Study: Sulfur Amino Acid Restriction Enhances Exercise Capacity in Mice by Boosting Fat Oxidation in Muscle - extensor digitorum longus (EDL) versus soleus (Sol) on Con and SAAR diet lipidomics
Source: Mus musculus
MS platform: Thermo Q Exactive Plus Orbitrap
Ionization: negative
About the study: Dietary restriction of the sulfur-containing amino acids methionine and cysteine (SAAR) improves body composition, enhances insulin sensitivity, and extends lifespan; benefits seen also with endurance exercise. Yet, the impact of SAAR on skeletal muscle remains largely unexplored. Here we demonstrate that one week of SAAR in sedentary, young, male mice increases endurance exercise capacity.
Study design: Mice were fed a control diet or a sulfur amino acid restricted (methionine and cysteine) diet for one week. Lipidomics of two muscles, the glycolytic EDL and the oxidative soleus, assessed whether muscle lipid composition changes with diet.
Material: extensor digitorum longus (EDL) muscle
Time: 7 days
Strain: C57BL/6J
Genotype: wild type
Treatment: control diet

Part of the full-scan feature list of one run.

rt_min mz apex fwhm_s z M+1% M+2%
11.41 793.504 1.2e5 13 - - -
11.41 481.463 1.1e5 11 - - -
11.43 655.422 3.1e5 18 1 45 -
11.43 780.592 9.7e4 62 - - -
11.43 471.333 8.0e4 13 - - -
11.45 355.286 3.8e5 23 1 27 -
11.45 969.860 2.7e5 10 1 72 21
11.45 433.255 2.2e5 10 - - -
11.45 539.504 1.9e5 7 1 41 -
11.45 561.487 1.1e5 7 - - -
11.45 515.258 1.0e5 8 - - -
11.45 961.567 7.9e4 11 1 75 -
11.48 975.547 1.3e5 8 1 59 -
11.48 327.207 9.2e4 8 - - -
11.50 312.299 1.3e5 30 - - -
11.52 307.264 7.6e5 13 1 20 -
11.52 466.073 2.8e5 10 1 28 65
11.55 509.458 2.1e5 10 1 32 -
11.55 593.515 1.4e5 21 - - -
11.55 931.594 1.4e5 11 1 67 -
11.55 319.264 1.3e5 49 1 28 -
11.55 626.501 8.1e4 27 - - -
11.57 369.301 5.0e5 13 1 21 -
11.57 255.822 1.9e5 59 - - -
11.57 257.819 1.9e5 61 - - -
11.57 403.264 1.7e5 11 - - -
11.57 343.264 9.8e4 17 - - -
11.60 778.503 4.9e5 17 1 44 -
11.62 479.447 5.4e5 11 1 34 -
11.62 409.369 1.4e5 13 1 28 -
11.62 745.503 8.9e4 14 - - -
11.64 623.526 1.7e5 21 1 48 -
11.64 579.132 8.5e4 10 - - -
11.64 406.278 8.2e4 10 - - -
11.67 806.533 3.4e5 10 1 53 12
11.67 565.521 1.4e5 13 - - -
11.67 387.026 9.8e4 54 - - -
11.67 802.503 7.9e4 24 - - -
11.69 872.567 3.2e5 11 1 59 -
11.69 523.401 8.6e4 11 - - -
11.69 628.517 7.9e4 11 - - -
11.71 876.597 3.0e5 20 - - -
11.71 734.311 2.5e5 10 1 34 -
11.71 693.472 2.0e5 11 1 43 -
11.71 337.311 1.8e5 16 1 27 -
11.71 346.283 1.7e5 19 - - -
11.71 595.531 1.7e5 11 1 45 -
11.74 878.498 2.1e5 16 1 59 -
11.74 750.306 1.1e5 10 - - -
11.76 743.488 1.8e5 13 1 43 -
11.79 780.515 1.1e5 26 1 45 -
11.79 867.519 1.1e5 11 1 52 -
11.79 804.518 1.0e5 17 - - -
11.81 654.303 6.9e5 10 1 32 -
11.81 818.499 1.0e5 13 - - -
11.83 896.566 6.1e5 11 1 55 -
11.83 915.548 2.9e5 10 1 54 18
11.83 830.497 1.7e5 14 1 70 23
11.83 481.426 8.1e4 11 - - -
11.86 771.518 6.6e5 11 1 46 13
11.88 819.519 7.2e5 11 1 59 -
11.88 518.243 5.3e5 8 1 33 14
11.88 439.215 1.7e5 8 - - -
11.88 795.519 9.9e4 7 - - -
11.88 455.560 9.2e4 8 - - -
11.90 416.317 4.0e5 13 1 43 -
11.90 924.596 3.0e5 10 - - -
11.90 383.317 2.6e5 11 - - -
11.90 774.529 1.6e5 8 - - -
11.90 537.250 1.1e5 10 1 42 -
11.90 903.681 8.6e4 10 - - -
11.93 719.487 5.8e5 8 1 42 -
11.93 814.502 2.0e5 8 - - -
11.93 463.379 1.9e5 8 - - -
11.93 833.519 1.7e5 8 1 55 -
11.93 877.601 1.3e5 18 1 46 -
11.93 769.501 1.3e5 13 1 50 -
11.93 718.575 8.4e4 30 - - -
11.95 880.513 7.2e5 11 - - -
11.95 513.343 3.9e5 7 - - -
11.95 467.104 3.0e5 7 - - -
11.95 469.101 1.5e5 7 - - -
11.95 407.314 9.3e4 7 - - -
11.95 213.113 8.6e4 7 - - -
11.97 402.301 8.1e5 10 1 35 -
11.97 739.519 5.8e5 8 1 57 -
11.97 857.518 3.4e5 10 - - -
11.97 592.262 2.6e5 4 - - -
11.97 750.305 2.1e5 4 - - -
12.00 734.309 4.1e5 8 - - -
12.00 221.889 4.0e5 14 - - -
12.00 965.759 3.5e5 17 1 74 -
12.00 236.105 3.4e5 10 - - -
12.00 958.559 2.9e5 7 - - -
12.00 442.110 2.9e5 8 - - -
12.00 655.421 2.9e5 22 - - -
12.00 568.242 2.7e5 10 - - -
12.00 979.776 2.6e5 8 - - -
12.00 443.352 1.5e5 6 - - -
12.00 221.852 1.4e5 10 - - -
